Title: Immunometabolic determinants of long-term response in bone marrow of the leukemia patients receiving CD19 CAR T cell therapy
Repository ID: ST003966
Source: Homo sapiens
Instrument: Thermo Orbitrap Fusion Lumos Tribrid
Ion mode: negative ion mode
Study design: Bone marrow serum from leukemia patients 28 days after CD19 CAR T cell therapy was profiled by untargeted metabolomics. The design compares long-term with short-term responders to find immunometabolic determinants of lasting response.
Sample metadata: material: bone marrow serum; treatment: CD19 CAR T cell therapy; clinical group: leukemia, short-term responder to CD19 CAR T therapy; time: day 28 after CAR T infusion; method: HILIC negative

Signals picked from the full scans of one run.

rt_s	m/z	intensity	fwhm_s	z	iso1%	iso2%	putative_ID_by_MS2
57	367.158	5.2e8	2	1	22	3
57	239.060	6.7e7	2	-	-	-
57	223.028	5.8e7	2	-	-	-
57	297.153	9.9e6	2	1	19	-	C16H25O3S-
57	240.059	9.1e6	4	1	9	-
57	224.028	7.6e6	4	-	-	-
57	241.057	6.4e6	3	-	-	-
57	225.025	5.6e6	4	-	-	-
57	374.244	4.3e6	2	-	-	-
57	365.343	3.8e6	2	-	-	-
58	417.323	6.6e7	2	1	22	-
58	331.264	5.5e7	2	1	23	-
58	309.280	4.1e7	2	1	22	-
58	333.280	4.6e6	2	-	-	-
58	371.086	4.4e6	2	-	-	-
58	357.280	3.8e6	2	-	-	-
58	311.296	3.1e6	2	-	-	-
58	393.278	3.0e6	2	-	-	-
58	397.333	2.8e6	2	-	-	-
58	433.370	1.7e6	3	-	-	-
58	363.080	1.6e6	3	-	-	-
58	377.200	1.6e6	3	-	-	-
59	281.248	1.3e9	3	1	20	2
59	369.174	2.0e8	4	1	22	3
59	283.264	1.2e8	2	1	20	2
59	329.249	8.6e7	2	1	22	-	C22H33O2-
59	305.249	6.9e7	2	1	21	-
59	307.264	3.5e7	2	1	21	-
59	411.385	2.2e7	2	1	31	-
59	397.369	1.8e7	2	1	27	-
59	415.307	1.2e7	3	1	23	-
59	639.558	8.6e6	2	1	46	-
59	409.369	8.1e6	2	1	24	-
59	295.264	5.6e6	2	-	-	-
59	423.385	5.4e6	2	1	26	-
59	421.369	5.0e6	2	1	29	-
59	637.543	4.0e6	2	-	-	-
59	70.313	2.6e6	2	-	-	-
59	178.297	2.1e6	6	-	-	-
59	407.353	2.1e6	3	-	-	-
59	279.233	8.1e8	3	1	20	-
59	303.233	1.9e8	2	1	23	-	FA 20:4, C20H32O2 [M-H]-
59	327.233	8.0e7	2	1	23	-	FA 22:6, C22H32O2 [M-H]-
59	389.291	5.5e7	4	1	24	3
59	301.217	1.8e7	2	1	20	-
59	267.233	9.5e6	4	1	16	-
59	611.526	9.5e6	2	1	35	-
59	609.511	5.4e6	2	-	-	-
59	269.249	5.1e6	3	1	13	-
59	365.246	2.7e6	3	-	-	-
59	339.291	2.6e6	2	-	-	-
59	395.353	2.6e6	2	-	-	-
59	427.380	2.5e6	2	-	-	-
59	585.511	2.1e6	2	-	-	-
59	70.312	1.8e6	2	-	-	-
59	413.292	1.6e6	2	-	-	-
60	255.233	2.2e8	2	1	17	2
60	253.217	1.3e8	2	1	17	-
60	277.218	1.1e8	2	1	18	-
60	212.002	2.9e7	5	1	8	4	C8H6NO4S-
60	397.206	2.0e7	3	1	23	-
60	441.395	1.2e7	2	-	-	-
60	381.090	5.4e6	2	-	-	-
60	439.380	4.1e6	3	1	27	-
60	275.202	3.3e6	2	-	-	-
60	251.202	3.1e6	2	-	-	-
60	561.489	2.7e6	3	1	48	-
60	311.260	2.3e6	2	-	-	-
60	325.275	1.7e6	2	-	-	-
60	431.301	1.6e6	2	-	-	-
60	355.285	1.6e6	2	-	-	-
60	341.270	1.5e6	3	-	-	-
60	361.260	1.4e6	2	-	-	-
60	583.257	2.0e7	2	1	30	-
60	557.458	1.8e7	2	1	39	-
60	227.202	1.3e7	2	1	17	-	C14H27O2-
60	295.228	9.9e6	2	1	16	-
60	559.473	8.9e6	2	1	38	-
60	225.186	8.4e6	3	1	14	-
60	249.186	6.1e6	2	-	-	-
60	437.364	3.4e6	3	1	24	-
60	551.469	3.2e6	3	1	29	-
60	531.442	2.2e6	2	-	-	-
60	523.437	1.7e6	4	-	-	-
60	533.458	1.6e6	2	-	-	-
60	241.218	1.4e6	4	-	-	-
61	269.131	2.1e7	2	1	17	-	C14H22O3P-
61	449.364	1.3e7	3	1	31	-
61	495.406	1.2e7	2	-	-	-	C30H55O5-
61	575.469	1.2e7	3	1	41	-
61	493.390	8.4e6	3	1	34	-
61	549.453	6.3e6	2	1	36	-
61	501.395	6.3e6	2	1	31	-
61	577.484	6.2e6	3	1	41	-
61	251.060	5.2e6	2	-	-	-
61	503.411	5.0e6	2	1	45	-
61	223.170	4.3e6	2	-	-	-
61	269.212	4.1e6	3	-	-	-
61	451.380	3.9e6	3	1	35	-
61	433.333	3.8e6	3	1	26	-
